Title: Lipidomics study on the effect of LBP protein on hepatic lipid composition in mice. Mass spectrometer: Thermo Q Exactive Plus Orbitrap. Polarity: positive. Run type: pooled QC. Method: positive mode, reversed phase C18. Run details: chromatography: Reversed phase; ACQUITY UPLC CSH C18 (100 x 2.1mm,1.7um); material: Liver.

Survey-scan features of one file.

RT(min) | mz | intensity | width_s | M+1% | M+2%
17.65 | 806.7999 | 3.7e6 | 6 | 62 | -
17.65 | 858.8313 | 2.4e6 | 4 | 59 | -
17.65 | 909.7904 | 2.3e6 | 8 | 52 | -
17.65 | 855.7443 | 2.1e6 | 9 | 62 | -
17.65 | 908.7814 | 1.9e6 | 8 | - | -
17.65 | 853.7320 | 1.5e6 | 8 | 64 | -
17.65 | 905.7648 | 1.4e6 | 9 | - | -
17.65 | 977.8554 | 1.1e6 | 3 | 79 | -
17.65 | 877.7292 | 1.1e6 | 26 | - | -
17.65 | 863.7925 | 1.0e6 | 19 | - | -
17.65 | 989.8570 | 9.5e5 | 3 | - | -
17.65 | 837.7743 | 8.0e5 | 5 | 73 | -
17.65 | 935.8068 | 6.8e5 | 7 | - | -
17.65 | 1139.0363 | 5.3e5 | 8 | - | -
17.65 | 929.7593 | 5.1e5 | 3 | - | -
17.65 | 931.7727 | 5.1e5 | 8 | - | -
17.65 | 639.5789 | 4.7e5 | 71 | - | -
17.65 | 829.7302 | 4.6e5 | 7 | - | -
17.65 | 771.6142 | 4.3e5 | 19 | - | -
17.65 | 851.7173 | 4.2e5 | 15 | - | -
17.67 | 942.8891 | 4.4e6 | 11 | 63 | -
17.67 | 998.9138 | 1.4e6 | 7 | 72 | -
17.67 | 610.5440 | 8.1e5 | 86 | - | -
17.67 | 820.6032 | 4.2e5 | 18 | - | -
17.67 | 488.3970 | 3.7e5 | 74 | - | -
17.68 | 591.5742 | 8.3e6 | 6 | 42 | -
17.68 | 894.8506 | 4.4e6 | 7 | 70 | 24
17.68 | 563.5425 | 1.9e6 | 6 | 40 | -
17.68 | 1018.9212 | 4.2e5 | 6 | - | -
17.71 | 565.5580 | 9.9e6 | 5 | 44 | 10
17.71 | 869.7973 | 5.6e6 | 5 | 55 | 13
17.71 | 895.8123 | 3.5e6 | 6 | 62 | 23
17.71 | 1131.0312 | 2.6e6 | 7 | 88 | -
17.71 | 1105.0157 | 1.7e6 | 5 | 64 | 34
17.71 | 619.6057 | 1.3e6 | 6 | 49 | -
17.71 | 537.5268 | 1.0e6 | 5 | - | -
17.71 | 589.5584 | 1.0e6 | 5 | - | -
17.71 | 617.5903 | 9.8e5 | 7 | - | -
17.71 | 920.7759 | 9.4e5 | 29 | - | -
17.71 | 1135.9841 | 8.9e5 | 6 | 98 | -
17.71 | 873.8319 | 8.1e5 | 6 | - | -
17.71 | 820.7431 | 8.0e5 | 22 | - | -
17.71 | 993.9120 | 6.8e5 | 5 | - | -
17.71 | 889.8074 | 5.5e5 | 23 | - | -
17.71 | 217.1082 | 5.3e5 | 165 | - | -
17.71 | 1109.9707 | 5.0e5 | 5 | - | -
17.71 | 899.8475 | 4.2e5 | 6 | - | -
17.72 | 593.5889 | 2.8e6 | 6 | 38 | -
17.72 | 1157.0467 | 1.8e6 | 8 | 90 | -
17.72 | 663.4575 | 7.6e5 | 160 | - | -
17.72 | 1183.0615 | 7.5e5 | 9 | 75 | -
17.72 | 1162.0023 | 7.2e5 | 7 | - | -
17.72 | 1141.0490 | 6.7e5 | 16 | - | -
17.72 | 885.8486 | 4.8e5 | 8 | - | -
17.74 | 1012.9312 | 4.7e6 | 7 | 71 | -
17.74 | 991.8710 | 3.9e6 | 6 | 59 | -
17.74 | 846.8288 | 1.0e6 | 6 | - | -
17.74 | 1071.0104 | 9.6e5 | 6 | 75 | -
17.74 | 886.8426 | 8.2e5 | 3 | - | -
17.74 | 820.8145 | 7.7e5 | 6 | - | -
17.74 | 1056.9938 | 6.6e5 | 6 | 90 | -
17.74 | 256.2647 | 5.9e5 | 164 | - | -
17.74 | 246.7256 | 5.9e5 | 6 | - | -
17.74 | 1017.8853 | 4.1e5 | 7 | - | -
17.74 | 337.2750 | 3.5e5 | 55 | - | -
17.76 | 965.8551 | 1.1e7 | 6 | 58 | 21
17.76 | 1044.9949 | 3.6e6 | 6 | 78 | -
17.76 | 1030.9791 | 2.8e6 | 5 | 76 | -
17.76 | 968.9061 | 2.5e6 | 8 | 79 | -
17.76 | 240.2213 | 1.9e6 | 6 | - | -
17.76 | 1532.2810 | 1.5e6 | 5 | - | -
17.76 | 240.4721 | 1.4e6 | 5 | - | -
17.76 | 981.8266 | 9.0e5 | 5 | - | -
17.76 | 240.2289 | 9.0e5 | 5 | - | -
17.76 | 240.4796 | 6.9e5 | 6 | - | -
17.76 | 1558.2942 | 6.3e5 | 5 | - | -
17.76 | 281.2488 | 4.5e5 | 167 | - | -
17.76 | 235.2068 | 4.0e5 | 166 | - | -
17.76 | 482.4076 | 3.8e5 | 161 | - | -
17.76 | 438.3811 | 3.5e5 | 160 | - | -
17.76 | 1506.2678 | 3.4e5 | 11 | - | -
17.78 | 1018.9787 | 4.2e6 | 5 | 69 | -
17.78 | 1004.9630 | 3.0e6 | 5 | 88 | -
17.78 | 233.7173 | 2.2e6 | 5 | - | -
17.78 | 661.6166 | 2.1e6 | 6 | - | -
17.78 | 233.9681 | 1.5e6 | 5 | - | -
17.78 | 635.6007 | 1.3e6 | 6 | - | -
17.78 | 633.5852 | 1.3e6 | 5 | - | -
17.78 | 607.5684 | 1.0e6 | 5 | - | -
17.78 | 1038.9417 | 1.0e6 | 13 | 75 | -
17.78 | 994.9219 | 8.6e5 | 9 | 85 | -
17.78 | 918.8470 | 6.7e5 | 6 | - | -
17.78 | 1142.0544 | 5.2e5 | 14 | - | -
17.78 | 898.8641 | 4.5e5 | 5 | - | -
17.78 | 354.3383 | 4.0e5 | 22 | - | -
17.78 | 947.8403 | 3.6e5 | 6 | - | -
17.80 | 913.8233 | 2.8e6 | 5 | 64 | 25
17.80 | 992.9597 | 1.3e6 | 5 | - | -
17.80 | 301.5414 | 8.9e5 | 9 | - | -
17.80 | 978.9436 | 8.5e5 | 5 | - | -
17.80 | 1089.0189 | 4.6e5 | 10 | - | -
17.82 | 1115.0344 | 5.8e5 | 12 | - | -
17.82 | 1212.9925 | 3.9e5 | 9 | - | -
17.84 | 860.8471 | 2.5e6 | 6 | 58 | -
17.84 | 886.8632 | 5.6e5 | 6 | - | -
17.84 | 1026.9467 | 4.1e5 | 10 | - | -
17.86 | 974.9153 | 6.7e6 | 6 | 64 | 25
17.86 | 948.8986 | 6.4e6 | 6 | 65 | 28
17.86 | 834.8317 | 4.2e6 | 5 | 58 | -
17.86 | 1064.9436 | 2.0e6 | 6 | 81 | 50
17.86 | 970.9225 | 1.7e6 | 6 | 71 | -
17.86 | 1000.9317 | 1.7e6 | 9 | 73 | -
17.86 | 808.8158 | 1.5e6 | 5 | 74 | -
17.86 | 1133.0490 | 1.1e6 | 6 | 73 | -
17.86 | 645.6220 | 1.1e6 | 4 | - | -
17.86 | 1159.0584 | 1.0e6 | 16 | 77 | -
17.86 | 979.8707 | 9.1e5 | 6 | 64 | -
17.86 | 955.8544 | 7.7e5 | 9 | - | -
17.86 | 865.8054 | 7.0e5 | 6 | - | -
17.86 | 876.7044 | 4.5e5 | 5 | - | -
17.86 | 1453.2452 | 4.2e5 | 9 | 98 | -
17.86 | 1107.0328 | 4.0e5 | 5 | - | -
17.86 | 1139.0068 | 3.8e5 | 5 | - | -
17.89 | 944.9070 | 5.9e6 | 5 | 71 | 24
17.89 | 619.6059 | 3.8e6 | 5 | 47 | 22
17.89 | 923.8447 | 2.4e6 | 6 | 63 | 19
17.89 | 1090.9592 | 2.0e6 | 5 | 107 | -
17.89 | 591.5741 | 1.6e6 | 6 | 47 | -
17.89 | 922.8808 | 1.6e6 | 6 | - | -
17.89 | 949.8594 | 7.7e5 | 5 | - | -
17.89 | 647.6380 | 5.7e5 | 4 | - | -
17.89 | 1185.0748 | 5.4e5 | 16 | 84 | -
17.89 | 903.7432 | 4.8e5 | 16 | - | -
17.89 | 1116.9779 | 4.3e5 | 6 | 103 | -
17.89 | 1095.9154 | 3.9e5 | 6 | - | -
17.89 | 917.8383 | 3.4e5 | 21 | - | -
17.91 | 593.5898 | 7.3e6 | 5 | 47 | -
17.91 | 897.8281 | 4.9e6 | 5 | 59 | 18
17.91 | 871.8132 | 2.9e6 | 4 | - | -
17.91 | 565.5581 | 2.2e6 | 5 | - | -
17.91 | 890.8202 | 1.2e6 | 31 | 71 | -
17.91 | 864.8030 | 4.7e5 | 24 | - | -
17.91 | 1533.2947 | 3.9e5 | 5 | - | -
17.91 | 1278.3591 | 3.6e5 | 6 | - | -
17.91 | 935.8076 | 3.6e5 | 21 | - | -
17.91 | 1559.3068 | 3.5e5 | 11 | 123 | -
17.93 | 848.8426 | 1.0e6 | 6 | 48 | -
17.93 | 822.8293 | 4.6e5 | 5 | - | -
17.93 | 936.8121 | 3.5e5 | 22 | - | -
17.95 | 1014.9474 | 5.1e6 | 6 | 73 | 53
17.95 | 993.8873 | 3.1e6 | 6 | 63 | -
17.95 | 1040.9637 | 1.5e6 | 6 | 86 | -
17.95 | 978.8916 | 1.1e6 | 6 | 71 | -
17.95 | 1004.9059 | 9.2e5 | 6 | 59 | -
17.95 | 1073.0262 | 8.1e5 | 5 | 77 | -
17.95 | 996.9405 | 7.5e5 | 8 | 93 | -
17.95 | 1059.0121 | 6.4e5 | 5 | 75 | -
17.95 | 1019.9029 | 6.0e5 | 6 | 72 | -
17.95 | 952.8799 | 5.7e5 | 4 | - | -
17.95 | 1455.2606 | 5.4e5 | 8 | 86 | -
17.97 | 936.8989 | 4.2e6 | 7 | 65 | 24
17.97 | 967.8714 | 3.5e6 | 5 | 70 | -
17.97 | 1091.0371 | 7.9e5 | 4 | 59 | -
17.97 | 1032.9946 | 6.7e5 | 5 | 79 | -
17.97 | 1030.9204 | 5.4e5 | 7 | 85 | -
17.99 | 942.8551 | 5.8e5 | 7 | - | -
17.99 | 1117.0525 | 4.0e5 | 7 | 75 | -
18.02 | 1028.9638 | 8.5e5 | 7 | 72 | -
18.02 | 953.8353 | 7.7e5 | 8 | 74 | -
18.02 | 893.8369 | 3.6e5 | 16 | - | -
18.02 | 1481.2756 | 3.5e5 | 14 | 92 | -
18.04 | 1002.9472 | 1.8e6 | 8 | 73 | -
18.04 | 972.9389 | 1.7e6 | 7 | 75 | -
18.04 | 862.8630 | 1.6e6 | 5 | 71 | -
18.04 | 888.8788 | 9.0e5 | 7 | - | -
18.04 | 1097.9308 | 5.0e5 | 5 | - | -
18.04 | 1054.9807 | 4.9e5 | 5 | - | -
18.06 | 1071.9135 | 1.0e7 | 7 | 82 | 31
18.06 | 946.9233 | 6.3e6 | 5 | 68 | -
18.06 | 1137.0372 | 4.9e6 | 8 | 83 | 36
18.06 | 1092.9738 | 4.3e6 | 7 | 102 | -
18.06 | 976.9310 | 2.1e6 | 7 | 69 | 23
18.06 | 1118.9976 | 9.9e5 | 8 | 104 | -
18.06 | 619.6062 | 9.2e5 | 5 | - | -
18.06 | 836.8465 | 9.2e5 | 5 | - | -
18.06 | 951.8758 | 6.8e5 | 5 | - | -
18.08 | 920.9051 | 9.9e6 | 5 | 63 | 25
18.08 | 1151.0522 | 7.9e6 | 8 | 84 | 38
18.08 | 925.8608 | 1.5e6 | 5 | - | -
18.08 | 593.5896 | 1.2e6 | 9 | - | -
18.08 | 266.7354 | 9.0e5 | 7 | - | -
18.08 | 1109.0051 | 7.8e5 | 7 | 83 | -
18.08 | 266.9862 | 7.5e5 | 7 | - | -
18.08 | 1087.8871 | 6.3e5 | 5 | - | -
18.08 | 919.8543 | 5.0e5 | 29 | - | -
18.08 | 266.7445 | 4.5e5 | 5 | - | -
18.08 | 266.9952 | 3.7e5 | 5 | - | -
18.08 | 1192.1045 | 3.5e5 | 8 | - | -
18.08 | 335.2747 | 3.4e5 | 9 | - | -
18.08 | 351.3061 | 3.4e5 | 11 | - | -
18.10 | 894.8895 | 6.0e6 | 5 | 58 | -
18.10 | 285.2589 | 4.9e6 | 5 | 26 | -
18.10 | 537.4481 | 4.2e6 | 16 | 38 | 9
18.10 | 1042.9793 | 4.0e6 | 7 | 73 | 37
18.10 | 444.3771 | 3.0e6 | 5 | 36 | -
18.10 | 621.6215 | 2.1e6 | 5 | - | -
18.10 | 1090.9589 | 1.7e6 | 5 | - | -
18.10 | 215.1805 | 9.0e5 | 4 | - | -
18.10 | 300.1459 | 6.6e5 | 174 | - | -
18.10 | 1048.9326 | 3.7e5 | 7 | - | -
18.10 | 401.3222 | 3.7e5 | 11 | - | -
18.10 | 347.2746 | 3.6e5 | 16 | - | -
18.10 | 615.5177 | 3.6e5 | 15 | - | -
18.13 | 1016.9636 | 5.6e6 | 5 | 69 | 26
18.13 | 1006.9218 | 2.0e6 | 5 | 61 | -
18.13 | 1032.9364 | 1.3e6 | 5 | 86 | -
18.13 | 608.6741 | 9.5e5 | 5 | - | -
18.13 | 1021.9196 | 6.8e5 | 5 | - | -
18.13 | 1145.0254 | 6.3e5 | 7 | 93 | -
18.13 | 1246.0829 | 6.2e5 | 5 | - | -
18.13 | 1059.9564 | 4.6e5 | 5 | - | -
18.15 | 369.3532 | 9.5e6 | 7 | 31 | -
18.15 | 954.8903 | 6.1e6 | 4 | 69 | -
18.15 | 990.9470 | 5.1e6 | 5 | 72 | -
18.15 | 1080.9738 | 1.9e6 | 8 | 80 | -
18.15 | 980.9070 | 1.3e6 | 5 | 80 | -
18.15 | 964.9296 | 1.2e6 | 5 | 68 | -
18.15 | 586.5436 | 3.9e5 | 17 | - | -
18.17 | 1261.1782 | 9.4e5 | 4 | 96 | -
18.19 | 1056.9956 | 1.6e6 | 5 | 85 | -
18.19 | 1084.0164 | 1.4e6 | 5 | - | -
18.19 | 1030.9792 | 8.9e5 | 5 | 76 | 29
18.19 | 890.8944 | 4.7e5 | 7 | - | -
18.19 | 1295.0933 | 4.4e5 | 11 | - | -
18.22 | 974.9541 | 1.5e6 | 5 | - | -
18.22 | 1278.1750 | 1.5e6 | 5 | - | -
18.22 | 1121.0245 | 1.4e6 | 8 | 101 | -
18.22 | 1109.0251 | 1.0e6 | 5 | - | -
18.22 | 203.1805 | 4.0e5 | 11 | - | -
18.24 | 1064.9435 | 3.6e6 | 5 | 79 | -
18.24 | 1077.9642 | 3.2e6 | 5 | 81 | 30
18.24 | 1090.9589 | 3.1e6 | 5 | 84 | -
18.24 | 948.9378 | 2.5e6 | 4 | - | -
18.24 | 1179.0839 | 2.1e6 | 7 | 92 | -
18.24 | 1099.9450 | 1.8e6 | 5 | 80 | -
18.24 | 1147.0416 | 1.3e6 | 11 | 77 | -
18.24 | 1150.0427 | 9.8e5 | 4 | - | -
18.26 | 1092.9724 | 3.1e6 | 8 | 102 | -
18.26 | 1273.1094 | 1.2e6 | 7 | 99 | -
18.26 | 796.7425 | 4.2e5 | 161 | - | -
18.28 | 1123.0418 | 7.3e6 | 4 | 80 | -
18.28 | 1138.0400 | 6.6e6 | 5 | - | -
18.28 | 1044.9955 | 5.2e6 | 5 | 76 | 28
18.28 | 1034.9539 | 2.0e6 | 7 | 87 | 38
18.28 | 1247.0938 | 1.7e6 | 5 | 87 | -
18.28 | 821.7177 | 1.4e6 | 12 | 64 | 20
18.28 | 1173.0581 | 1.3e6 | 5 | 71 | -
18.28 | 279.0946 | 1.0e6 | 172 | - | -
18.28 | 1075.9664 | 9.9e5 | 5 | - | -
18.28 | 1060.9655 | 9.5e5 | 4 | 63 | -
18.28 | 361.2902 | 6.1e5 | 5 | - | -
18.28 | 1155.1104 | 5.8e5 | 8 | - | -
18.28 | 1135.0378 | 4.9e5 | 11 | 101 | -
18.28 | 524.4610 | 4.5e5 | 8 | - | -
18.28 | 1127.9971 | 4.2e5 | 8 | - | -
18.28 | 362.2924 | 3.4e5 | 7 | - | -
18.30 | 1018.9791 | 1.2e6 | 5 | - | -
18.30 | 1008.9388 | 1.1e6 | 5 | - | -
18.30 | 954.8486 | 4.4e5 | 12 | - | -
18.33 | 945.8717 | 5.3e5 | 56 | - | -
18.33 | 920.8673 | 5.0e5 | 100 | 62 | -
18.33 | 664.4613 | 3.8e5 | 163 | - | -
18.33 | 972.8982 | 3.3e5 | 25 | - | -
18.35 | 1085.0261 | 5.4e6 | 5 | 81 | 37
18.35 | 1111.0423 | 5.1e6 | 5 | 79 | 38
18.35 | 1059.0105 | 2.7e6 | 5 | 68 | -
18.35 | 1149.0560 | 2.6e6 | 9 | 88 | -
18.35 | 1329.2385 | 6.7e5 | 7 | - | -
18.37 | 947.8855 | 9.2e5 | 20 | 56 | -
18.37 | 1175.0672 | 8.1e5 | 17 | 87 | -
18.37 | 826.7808 | 8.0e5 | 143 | - | -
18.37 | 750.5625 | 4.1e5 | 54 | 56 | -
18.37 | 1032.9956 | 3.9e5 | 5 | - | -
18.37 | 526.4340 | 3.4e5 | 133 | - | -
18.39 | 1092.9747 | 6.6e6 | 5 | 89 | -
18.39 | 854.8120 | 1.8e6 | 152 | - | -
18.39 | 1178.0746 | 1.3e6 | 4 | - | -
18.39 | 1275.1257 | 9.0e5 | 7 | 95 | -
18.39 | 944.8681 | 8.8e5 | 54 | - | -
18.39 | 918.8528 | 7.9e5 | 52 | - | -
18.39 | 921.7776 | 7.8e5 | 9 | - | -
18.39 | 844.7428 | 6.7e5 | 12 | - | -
18.39 | 1163.0596 | 6.2e5 | 8 | 104 | -
18.39 | 956.8671 | 6.0e5 | 17 | 59 | -
18.39 | 948.8061 | 5.6e5 | 17 | 76 | -
18.39 | 1106.9998 | 3.9e5 | 5 | - | -
18.39 | 946.7917 | 3.3e5 | 26 | - | -
18.41 | 1137.0380 | 8.6e6 | 7 | 90 | 40
18.41 | 1049.9322 | 4.1e6 | 5 | 89 | 36
18.41 | 1103.9978 | 2.6e6 | 6 | 70 | -
18.41 | 1130.0134 | 1.8e6 | 6 | 71 | -
18.41 | 1183.1368 | 1.3e6 | 6 | 102 | -
18.41 | 1169.1212 | 1.2e6 | 5 | 80 | -
18.41 | 266.7355 | 9.3e5 | 4 | - | -
18.41 | 1158.1215 | 8.1e5 | 5 | - | -
18.41 | 1195.1361 | 8.0e5 | 5 | 73 | -
18.41 | 301.5442 | 7.3e5 | 33 | - | -
18.41 | 266.9864 | 7.1e5 | 4 | - | -
18.41 | 274.2753 | 5.9e5 | 168 | - | -
18.41 | 405.3534 | 4.3e5 | 8 | - | -
18.41 | 255.2330 | 4.3e5 | 167 | - | -
18.41 | 266.7445 | 4.2e5 | 13 | - | -
18.43 | 1096.9952 | 2.4e6 | 8 | - | -
18.43 | 1077.9685 | 1.9e6 | 6 | 69 | 40
18.43 | 1047.0109 | 1.4e6 | 6 | 66 | -
18.43 | 1209.1517 | 9.2e5 | 5 | 80 | -
18.43 | 1062.9845 | 8.1e5 | 6 | - | -
18.43 | 1201.0878 | 7.1e5 | 7 | 61 | 66
18.43 | 1144.1071 | 5.1e5 | 6 | - | -
18.43 | 338.3432 | 3.6e5 | 130 | - | -
18.46 | 1165.0695 | 1.3e6 | 17 | - | -
18.46 | 1177.0857 | 1.2e6 | 13 | 87 | -
18.48 | 1113.0583 | 7.6e6 | 5 | 81 | 35
18.48 | 1087.0424 | 5.3e6 | 7 | 79 | 30
18.48 | 1139.0746 | 2.5e6 | 5 | 87 | 41
18.48 | 1082.9810 | 4.0e5 | 14 | - | -
18.50 | 1061.0268 | 5.4e5 | 5 | - | -
18.52 | 391.2860 | 9.5e5 | 179 | 33 | -
18.55 | 1399.3182 | 5.0e6 | 4 | 110 | 59
18.55 | 1132.0289 | 3.8e6 | 7 | 83 | 31
18.55 | 1211.1666 | 2.0e6 | 8 | 82 | 34
18.55 | 1197.1520 | 1.2e6 | 6 | 98 | -
18.55 | 282.2804 | 1.1e6 | 177 | - | -
18.55 | 1122.0019 | 5.7e5 | 6 | - | -
18.55 | 827.7867 | 5.4e5 | 7 | - | -
18.57 | 1094.9902 | 9.2e6 | 6 | 79 | 31
18.57 | 1179.0955 | 3.2e6 | 6 | 90 | -
18.57 | 1106.0133 | 2.9e6 | 6 | 73 | 28
18.57 | 1075.0423 | 2.3e6 | 7 | 85 | 34
18.57 | 1185.1511 | 1.7e6 | 6 | 73 | 31
18.57 | 1171.1351 | 1.2e6 | 6 | 77 | 37
18.57 | 1166.0735 | 1.2e6 | 12 | - | -
18.57 | 1158.0444 | 1.1e6 | 6 | 82 | -
18.57 | 1237.1829 | 5.3e5 | 6 | 81 | -
18.62 | 1141.0897 | 4.3e6 | 5 | 86 | 36
18.62 | 1205.1172 | 5.4e5 | 11 | 86 | -
18.64 | 1115.0740 | 3.5e6 | 5 | 76 | 33
18.64 | 1167.1053 | 1.0e6 | 5 | 94 | -
18.64 | 1120.0304 | 5.9e5 | 4 | - | -
18.66 | 299.2594 | 5.2e5 | 174 | - | -
18.66 | 1090.0635 | 4.2e5 | 5 | - | -
18.68 | 1160.0603 | 2.3e6 | 7 | 84 | -
18.68 | 1225.1836 | 8.5e5 | 6 | 80 | -
18.68 | 855.8145 | 4.5e5 | 96 | - | -
18.71 | 1181.1206 | 6.0e6 | 6 | 88 | 47
18.71 | 1134.0444 | 1.9e6 | 6 | 79 | -
18.71 | 1239.1986 | 1.2e6 | 10 | 83 | -
18.71 | 1213.1824 | 1.2e6 | 6 | 83 | -
18.71 | 1207.1354 | 1.1e6 | 7 | 77 | -
18.71 | 1199.1673 | 6.9e5 | 7 | 98 | -
18.71 | 1186.0768 | 6.5e5 | 6 | - | -
18.71 | 1105.0810 | 4.6e5 | 5 | - | -
18.73 | 1103.0737 | 1.4e6 | 7 | - | -
18.77 | 824.7742 | 4.6e6 | 161 | 58 | -
18.77 | 1169.1206 | 1.9e6 | 7 | 85 | 41
18.77 | 1143.1051 | 1.9e6 | 5 | 71 | 35
18.77 | 1195.1366 | 7.7e5 | 5 | 80 | -
18.84 | 1183.1368 | 8.8e6 | 5 | 86 | 41
18.84 | 1157.1212 | 7.7e6 | 5 | 83 | 37
18.84 | 1209.1524 | 3.0e6 | 5 | 86 | 50
18.84 | 1188.0916 | 1.1e6 | 5 | 89 | -
18.84 | 1267.2298 | 5.6e5 | 5 | 70 | -
18.84 | 1241.2117 | 4.6e5 | 12 | - | -
18.84 | 1253.2142 | 3.9e5 | 5 | 93 | -
18.84 | 1227.1985 | 3.9e5 | 5 | 89 | -
18.84 | 1214.1071 | 3.3e5 | 5 | - | -
18.86 | 1131.1049 | 6.9e5 | 5 | - | -
18.86 | 1235.1663 | 4.6e5 | 7 | 89 | -
18.91 | 1197.1523 | 1.1e6 | 6 | 72 | -
18.91 | 1171.1359 | 8.9e5 | 6 | 79 | -
18.93 | 1736.5902 | 3.8e5 | 6 | - | -
18.98 | 1211.1676 | 4.6e6 | 6 | 87 | 43
18.98 | 1185.1519 | 4.1e6 | 6 | 82 | 36
18.98 | 1237.1831 | 1.2e6 | 6 | 90 | 52
18.98 | 1216.1229 | 5.1e5 | 6 | 87 | -
18.98 | 1190.1060 | 4.8e5 | 8 | - | -
18.98 | 1269.2447 | 3.5e5 | 8 | - | -
19.05 | 1225.1842 | 4.8e5 | 6 | 82 | -
19.07 | 1199.1668 | 3.5e5 | 10 | 104 | -
19.09 | 922.8829 | 7.5e5 | 111 | - | -
19.09 | 950.9143 | 3.8e5 | 105 | - | -
19.12 | 1239.1986 | 1.5e6 | 5 | 77 | 47
19.12 | 1574.4275 | 6.1e5 | 5 | 51 | 26
19.14 | 1213.1832 | 1.3e6 | 6 | 85 | 37
19.16 | 1739.6156 | 3.7e5 | 16 | 90 | -
19.16 | 1737.5986 | 3.4e5 | 22 | - | -
19.21 | 1551.4300 | 3.7e5 | 4 | - | -
19.25 | 921.7794 | 4.9e5 | 6 | - | -
19.28 | 1459.3751 | 4.7e5 | 8 | - | -
19.28 | 1461.3819 | 4.0e5 | 6 | - | -
